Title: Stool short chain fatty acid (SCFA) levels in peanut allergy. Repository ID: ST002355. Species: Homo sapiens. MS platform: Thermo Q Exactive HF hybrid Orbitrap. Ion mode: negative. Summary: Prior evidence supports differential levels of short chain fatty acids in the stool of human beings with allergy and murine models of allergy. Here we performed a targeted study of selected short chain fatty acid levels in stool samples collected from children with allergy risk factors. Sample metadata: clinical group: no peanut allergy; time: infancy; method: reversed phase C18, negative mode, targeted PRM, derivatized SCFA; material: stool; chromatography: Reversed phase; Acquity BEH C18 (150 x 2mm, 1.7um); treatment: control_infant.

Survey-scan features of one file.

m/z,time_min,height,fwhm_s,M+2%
180.8990,9.09,3.1e4,4,-
197.9019,9.09,2.8e4,2,-
241.0731,9.09,4.3e4,23,-
247.0011,9.09,3.8e4,21,-
229.1093,9.09,3.5e4,7,-
205.0920,9.09,3.1e4,4,-
180.0884,9.09,2.7e4,3,-
320.1267,9.10,3.6e4,30,-
324.1729,9.10,3.0e4,3,-
346.1271,9.10,2.4e4,3,-
329.1370,9.10,3.5e4,14,-
213.0629,9.10,3.4e4,4,-
317.1006,9.10,3.0e4,2,-
381.1434,9.10,2.6e4,3,-
189.9310,9.10,2.5e4,4,-
174.0247,9.10,2.4e4,2,-
160.0872,9.11,3.0e4,5,-
178.9483,9.11,2.7e4,12,-
174.0301,9.11,5.1e4,7,-
337.1535,9.11,3.1e4,2,-
199.0823,9.11,2.9e4,3,-
216.0776,9.11,2.5e4,3,-
234.0884,9.11,2.3e4,3,-
239.9030,9.12,2.5e4,2,-
260.9165,9.12,3.4e4,9,-
275.9188,9.12,3.1e4,14,-
334.1021,9.13,3.8e4,3,-
221.8003,9.13,3.4e4,6,-
228.9904,9.13,3.5e4,8,-
166.0250,9.14,3.6e4,22,-
225.0550,9.14,2.5e4,4,-
174.0247,9.14,2.4e4,3,-
232.9146,9.15,3.2e4,8,-
156.0308,9.15,4.2e4,17,-
265.1058,9.15,4.0e4,17,-
284.1155,9.15,3.9e4,4,-
153.0490,9.15,3.8e4,7,-
352.1281,9.15,3.7e4,2,-
357.1435,9.15,3.6e4,1,-
150.0300,9.15,3.5e4,2,-
254.0686,9.15,3.4e4,3,-
251.0687,9.15,3.2e4,4,-
233.1155,9.15,3.2e4,8,-
263.0789,9.15,3.0e4,2,-
201.0524,9.15,2.7e4,2,-
212.9827,9.15,2.7e4,4,-
212.8344,9.16,2.5e4,2,-
173.9255,9.16,2.6e4,5,-
197.9019,9.17,2.3e4,2,-
188.0674,9.18,3.2e4,10,-
186.0436,9.18,3.1e4,2,-
300.1106,9.18,2.8e4,1,-
290.1009,9.19,2.3e4,3,-
310.1166,9.19,3.1e4,5,-
205.0920,9.19,3.0e4,6,-
187.0387,9.19,2.6e4,4,-
214.8326,9.19,2.5e4,4,-
199.0834,9.19,2.3e4,3,-
185.0668,9.20,3.1e4,5,-
168.0560,9.20,2.6e4,3,-
311.1013,9.20,2.5e4,3,-
349.1534,9.20,2.4e4,2,-
232.9146,9.23,4.1e4,9,-
202.0813,9.23,3.5e4,13,-
333.1319,9.23,3.5e4,9,-
322.1169,9.23,3.5e4,1,-
305.1371,9.23,3.5e4,4,-
349.1172,9.23,3.2e4,5,-
262.0849,9.23,3.1e4,3,-
259.1314,9.23,2.6e4,7,-
238.1098,9.23,2.6e4,3,-
229.1093,9.24,3.1e4,2,-
189.0606,9.24,2.9e4,7,-
239.9030,9.24,2.1e4,5,-
225.0550,9.25,2.6e4,2,-
199.0820,9.25,3.7e4,13,-
185.0577,9.25,3.7e4,14,-
209.0578,9.25,3.5e4,5,-
212.9827,9.25,3.0e4,11,-
174.0495,9.26,4.0e4,13,-
245.0682,9.26,3.9e4,7,-
346.1272,9.26,3.9e4,9,-
170.0353,9.26,3.8e4,12,-
318.1214,9.26,3.7e4,3,-
298.1424,9.26,3.7e4,4,-
156.0308,9.26,3.6e4,9,-
378.1437,9.26,3.6e4,7,-
163.0983,9.26,3.6e4,1,-
341.1483,9.26,3.6e4,13,-
332.1117,9.26,3.6e4,3,-
172.0721,9.26,3.6e4,14,-
347.1379,9.26,3.5e4,6,-
191.0763,9.26,3.5e4,10,-
337.1536,9.26,3.5e4,5,-
209.0830,9.26,3.5e4,4,-
156.0770,9.26,3.4e4,5,-
292.1320,9.26,3.4e4,3,-
352.1278,9.26,3.3e4,6,-
281.0796,9.26,3.1e4,2,-
350.1486,9.26,3.0e4,3,-
301.1170,9.26,2.7e4,2,-
205.9363,9.27,4.0e4,3,-
281.9502,9.27,3.2e4,2,-
227.0574,9.28,3.2e4,9,-
151.0253,9.28,2.7e4,2,-
255.1103,9.29,3.5e4,2,-
266.0797,9.29,3.5e4,2,-
310.1167,9.29,2.5e4,1,-
355.1277,9.29,3.4e4,3,-
322.1167,9.29,3.2e4,5,-
263.0789,9.29,2.9e4,5,-
186.0437,9.30,2.9e4,7,-
216.0776,9.30,3.8e4,10,-
333.1322,9.30,3.1e4,2,-
188.0675,9.30,3.1e4,2,-
319.1065,9.30,2.9e4,2,-
171.9800,9.31,3.7e4,4,-
200.0826,9.31,3.5e4,11,-
205.0920,9.31,3.1e4,2,-
185.0664,9.31,2.8e4,2,-
260.9165,9.32,3.8e4,4,-
281.9502,9.32,3.3e4,3,-
178.9483,9.32,2.5e4,3,-
225.0550,9.32,3.3e4,3,-
341.0044,9.32,2.7e4,4,-
275.9188,9.32,2.7e4,2,-
174.0300,9.33,5.1e4,9,-
290.0899,9.33,3.8e4,5,-
180.0520,9.33,3.7e4,3,-
263.1151,9.33,3.5e4,3,-
163.0982,9.33,3.4e4,4,-
261.0744,9.33,3.3e4,2,-
236.9294,9.33,3.0e4,2,-
245.0682,9.34,3.3e4,4,-
213.0629,9.34,3.3e4,3,-
198.0416,9.35,3.9e4,11,-
260.0903,9.35,3.8e4,17,-
265.1210,9.35,3.6e4,9,-
198.0516,9.36,4.3e4,9,-
182.0929,9.36,3.9e4,12,-
266.1050,9.36,3.7e4,10,-
363.1329,9.36,3.6e4,7,-
355.1277,9.37,4.2e4,5,-
326.1880,9.37,2.8e4,8,-
356.1480,9.37,4.0e4,4,-
199.0388,9.37,3.5e4,13,-
298.1423,9.38,5.1e4,10,-
293.1008,9.38,4.9e4,15,-
229.1094,9.38,4.9e4,7,-
302.1373,9.38,4.7e4,15,-
322.1424,9.38,4.6e4,10,-
175.0507,9.38,4.6e4,8,-
177.0663,9.38,4.6e4,22,-
246.0633,9.38,4.4e4,33,-
231.0633,9.38,4.3e4,3,-
259.1313,9.38,4.2e4,5,-
153.0490,9.38,4.2e4,10,-
317.1006,9.38,4.1e4,5,-
198.0668,9.38,4.1e4,7,-
346.1272,9.38,3.7e4,5,-
163.0256,9.39,5.2e4,4,-
159.0556,9.39,5.1e4,18,-
369.1432,9.39,5.0e4,11,-
215.0762,9.39,4.9e4,13,-
282.0999,9.39,4.8e4,17,-
281.0795,9.39,4.8e4,14,-
268.1055,9.39,4.7e4,11,-
233.1155,9.39,4.6e4,12,-
247.1027,9.39,4.6e4,4,-
268.1206,9.39,4.4e4,4,-
199.0823,9.39,4.3e4,8,-
188.0672,9.39,4.2e4,6,-
195.9766,9.40,3.9e4,14,-
362.1488,9.41,5.1e4,15,-
360.1431,9.41,4.4e4,5,-
277.1863,9.42,5.2e4,7,-
225.0548,9.42,4.2e4,6,-
178.9771,9.42,2.6e4,4,-
347.0860,9.43,4.5e4,5,-
347.1378,9.43,5.2e4,6,-
150.0300,9.43,5.1e4,3,-
188.0227,9.43,5.0e4,11,-
205.0920,9.43,4.9e4,7,-
326.1935,9.43,3.9e4,4,-
252.0739,9.43,3.8e4,2,-
179.0456,9.44,4.2e4,10,-
202.0386,9.44,5.2e4,86,-
166.0250,9.44,4.3e4,5,-
310.1167,9.44,3.8e4,9,-
191.0192,9.44,3.7e4,2,-
264.0740,9.45,4.1e4,20,-
281.9501,9.45,2.9e4,4,-
182.0929,9.47,4.4e4,6,-
163.0253,9.47,4.0e4,3,-
301.1420,9.47,3.8e4,3,-
303.9137,9.47,4.1e4,3,-
178.9483,9.47,3.0e4,2,-
194.9238,9.48,3.4e4,3,-
220.1089,9.48,3.2e4,2,-
258.9160,9.48,2.8e4,3,-
356.1481,9.50,4.0e4,6,-
329.1371,9.50,3.9e4,5,-
300.1105,9.50,3.4e4,3,-
284.1155,9.50,4.5e4,18,-
344.1478,9.50,4.1e4,2,-
172.0721,9.50,3.9e4,8,-
260.0902,9.50,3.8e4,3,-
304.1166,9.50,3.7e4,4,-
188.0674,9.50,3.5e4,4,-
151.0253,9.50,2.8e4,2,-
263.1152,9.51,3.7e4,3,-
378.1436,9.51,3.3e4,4,-
311.1014,9.51,3.3e4,2,-
357.1433,9.51,3.2e4,3,-
381.1433,9.51,3.0e4,3,-
180.0884,9.51,2.9e4,3,-
154.0249,9.51,2.9e4,3,-
281.0900,9.51,2.7e4,2,-
225.0551,9.51,3.7e4,2,-
161.0559,9.51,3.5e4,5,-
342.2136,9.52,3.2e4,3,-
326.1881,9.52,3.6e4,3,-
321.1572,9.52,3.1e4,3,-
303.9138,9.54,3.6e4,4,-
277.0948,9.55,4.4e4,6,-
261.0742,9.55,3.8e4,5,-
285.1221,9.55,3.7e4,3,-
268.1206,9.55,3.4e4,2,-
212.9827,9.55,3.3e4,2,-
233.9306,9.56,4.1e4,4,-
164.9562,9.56,3.4e4,4,-
232.9146,9.56,2.7e4,3,-
194.9239,9.57,4.1e4,4,-
298.1424,9.57,4.6e4,5,-
367.1277,9.57,4.0e4,4,-
163.0983,9.57,3.8e4,2,-
290.1009,9.57,3.5e4,3,-
254.0898,9.58,4.8e4,9,-
332.1115,9.60,3.4e4,2,-
195.9766,9.60,3.3e4,6,-
268.1056,9.60,5.2e4,13,-
254.0686,9.60,5.2e4,2,-
266.0796,9.60,5.1e4,8,-
306.1214,9.60,5.0e4,15,-
347.1377,9.60,4.9e4,6,-
358.1274,9.60,4.9e4,6,-
259.1314,9.60,4.9e4,7,-
265.1209,9.60,4.9e4,13,-
160.0871,9.60,4.8e4,2,-
174.0495,9.60,4.8e4,7,-
260.0902,9.60,4.7e4,7,-
295.1314,9.60,4.7e4,2,-
156.0770,9.60,4.7e4,8,-
363.1329,9.60,4.7e4,5,-
322.1168,9.60,4.6e4,12,-
198.0415,9.60,4.5e4,4,-
356.1481,9.60,4.5e4,3,-
261.0743,9.60,4.5e4,5,-
279.1213,9.60,4.4e4,5,-
346.1271,9.60,4.3e4,8,-
305.1371,9.60,4.3e4,5,-
292.1320,9.60,4.3e4,2,-
180.0520,9.60,4.3e4,16,-
180.0884,9.60,4.3e4,4,-
299.1012,9.60,4.2e4,4,-
303.1114,9.60,3.9e4,3,-
247.1027,9.60,3.9e4,4,-
269.0899,9.60,3.8e4,7,-
231.0632,9.60,3.6e4,2,-
205.0919,9.60,3.6e4,5,-
259.0838,9.61,5.2e4,7,-
329.1369,9.61,4.7e4,3,-
318.1321,9.61,4.6e4,8,-
350.1486,9.61,4.5e4,7,-
322.1424,9.61,4.3e4,5,-
238.1099,9.61,4.2e4,11,-
170.0353,9.61,4.2e4,3,-
227.0574,9.61,4.0e4,2,-
213.0629,9.62,3.9e4,9,-
200.0825,9.62,3.9e4,11,-
318.1215,9.62,3.8e4,6,-
189.0606,9.62,4.6e4,8,-
209.0829,9.62,4.6e4,5,-
229.0922,9.62,4.5e4,7,-
175.0506,9.62,3.8e4,5,-
277.1844,9.64,4.9e4,9,-
281.0795,9.64,3.9e4,3,-
297.1285,9.66,5.0e4,3,-
241.0497,9.66,4.3e4,9,-
254.0685,9.66,4.1e4,2,-
213.0544,9.66,3.4e4,4,-
358.1275,9.67,4.7e4,5,-
322.1425,9.67,4.2e4,3,-
185.0663,9.67,4.2e4,8,-
175.9588,9.69,4.8e4,10,-
225.0548,9.69,4.6e4,5,-
225.8971,9.69,4.5e4,8,-
233.9846,9.70,4.9e4,30,-
198.0668,9.70,4.9e4,4,-
177.0663,9.70,4.8e4,10,-
292.1320,9.70,4.7e4,3,-
168.0560,9.70,4.5e4,5,-
302.1373,9.71,5.0e4,12,-
252.0740,9.71,4.8e4,22,-
381.1434,9.71,4.7e4,4,-
344.1479,9.71,4.4e4,4,-
234.0884,9.71,4.0e4,4,-
264.0741,9.71,3.9e4,3,-
210.0517,9.72,5.0e4,7,-
349.1171,9.72,5.0e4,5,-
191.0763,9.72,4.6e4,3,-
380.1592,9.72,4.5e4,3,-
212.9827,9.73,3.7e4,2,-
256.0728,9.73,4.5e4,2,-
264.0740,9.75,4.1e4,6,-
199.0834,9.76,4.4e4,8,-
170.0353,9.76,4.4e4,6,-
260.0902,9.76,4.2e4,9,-
259.1314,9.76,5.1e4,16,-
188.0674,9.76,4.9e4,5,-
160.0871,9.76,4.8e4,8,-
326.1010,9.76,4.7e4,6,-
302.1373,9.76,4.5e4,3,-
153.0490,9.76,4.2e4,14,-
358.1274,9.76,4.1e4,4,-
329.1370,9.76,4.1e4,5,-
229.1205,9.76,4.1e4,6,-
315.1327,9.76,3.9e4,7,-
301.1169,9.76,3.8e4,2,-
274.1312,9.76,3.8e4,4,-
311.1012,9.77,4.8e4,5,-
172.0720,9.77,4.7e4,12,-
321.1318,9.77,4.6e4,5,-
161.0559,9.77,4.5e4,8,-
352.1279,9.79,5.2e4,9,-
269.0897,9.79,4.7e4,7,-
310.1166,9.79,4.4e4,3,-
154.0249,9.79,4.4e4,11,-
344.1116,9.79,3.9e4,4,-
290.1010,9.79,3.6e4,2,-
209.0829,9.79,4.9e4,8,-
161.0115,9.79,4.9e4,14,-
263.1151,9.79,4.5e4,6,-
332.1117,9.79,4.4e4,5,-
300.1104,9.79,4.3e4,7,-
213.0629,9.79,4.0e4,3,-
185.0657,9.79,3.9e4,3,-
334.1172,9.79,3.4e4,3,-
188.0227,9.80,4.2e4,8,-
176.0225,9.81,3.5e4,2,-
233.9306,9.81,3.4e4,3,-
277.1844,9.82,4.9e4,6,-
225.8971,9.82,3.6e4,4,-
311.1689,9.82,3.2e4,4,-
326.1879,9.84,3.5e4,3,-
301.1421,9.84,3.2e4,2,-
290.1011,9.85,4.0e4,2,-
184.9154,9.85,4.0e4,13,-
164.9562,9.85,2.9e4,3,-
163.0253,9.86,4.2e4,5,-
167.0930,9.86,4.0e4,3,-
212.9826,9.86,3.9e4,4,-
203.1046,9.88,4.8e4,3,-
231.0630,9.88,4.5e4,8,-
256.1031,9.88,4.4e4,6,-
326.1011,9.88,4.4e4,16,-
328.1530,9.88,3.7e4,5,-
180.0520,9.88,5.2e4,32,-
321.1317,9.88,4.8e4,4,-
349.1533,9.88,4.1e4,9,-
161.0654,9.88,4.1e4,5,-
358.1274,9.89,4.8e4,4,-
311.1013,9.89,4.8e4,9,-
205.0920,9.89,4.8e4,15,-
229.0922,9.89,4.7e4,12,-
356.1481,9.89,4.6e4,12,-
244.1032,9.89,4.3e4,4,-
350.1374,9.89,4.3e4,5,-
349.1171,9.89,4.1e4,6,-
180.0884,9.89,4.0e4,2,-
153.0490,9.90,5.0e4,8,-
350.1486,9.90,4.9e4,12,-
198.0669,9.90,4.3e4,6,-
324.1326,9.91,4.7e4,12,-
301.1169,9.91,4.1e4,4,-
175.9587,9.92,3.5e4,3,-
252.0740,9.93,5.1e4,6,-
175.0507,9.93,4.4e4,4,-
303.1113,9.94,4.5e4,9,-
266.0795,9.94,4.4e4,2,-
225.1071,9.94,3.7e4,7,-
268.1056,9.95,5.1e4,10,-
176.0225,9.95,3.8e4,3,-
263.0788,9.95,5.1e4,19,-
261.0743,9.95,4.7e4,10,-
166.0250,9.95,4.5e4,5,-
231.0632,9.95,4.5e4,2,-
281.0796,9.95,4.3e4,6,-
334.1172,9.95,4.2e4,4,-
161.0712,9.95,4.2e4,5,-
